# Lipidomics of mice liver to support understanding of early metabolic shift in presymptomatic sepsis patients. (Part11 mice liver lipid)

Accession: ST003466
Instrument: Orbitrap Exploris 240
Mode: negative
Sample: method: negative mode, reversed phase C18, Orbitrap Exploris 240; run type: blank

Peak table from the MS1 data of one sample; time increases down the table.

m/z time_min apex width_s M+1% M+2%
725.815 16.10 3.4e4 18 - -
768.784 16.10 3.1e4 23 - -
228.963 16.10 3.1e4 9 - -
546.909 16.10 2.8e4 8 - -
401.883 16.11 2.5e4 14 - -
355.100 16.11 2.4e4 9 - -
844.801 16.12 4.8e4 25 - -
679.819 16.12 2.8e4 9 - -
290.873 16.13 3.4e4 9 - -
846.798 16.13 2.6e4 9 - -
521.914 16.13 2.5e4 11 - -
611.832 16.14 3.0e4 22 - -
726.798 16.14 2.6e4 9 - -
688.832 16.14 2.5e4 6 - -
537.858 16.16 2.9e4 12 - -
686.832 16.17 2.7e4 6 - -
760.836 16.17 2.6e4 9 - -
490.824 16.17 2.6e4 15 - -
369.903 16.18 2.5e4 12 - -
780.744 16.19 5.2e4 5 - -
449.312 16.19 3.3e4 14 - -
593.122 16.19 2.5e4 9 - -
797.736 16.20 3.1e4 9 66 -
296.951 16.20 3.0e4 24 - -
653.815 16.20 3.0e4 19 - -
714.773 16.20 3.0e4 26 - -
402.885 16.21 5.1e4 74 - -
860.848 16.21 3.1e4 9 - -
689.847 16.21 3.1e4 23 - -
793.721 16.21 2.8e4 4 - -
861.790 16.22 2.7e4 10 - -
922.817 16.22 2.7e4 26 - -
700.795 16.23 3.7e4 87 - -
520.838 16.23 2.7e4 14 - -
553.874 16.24 3.1e4 30 - -
741.861 16.24 3.0e4 37 - -
586.812 16.24 2.6e4 5 - -
381.868 16.25 3.1e4 22 - -
390.892 16.28 3.8e4 18 - -
756.820 16.28 3.3e4 3 - -
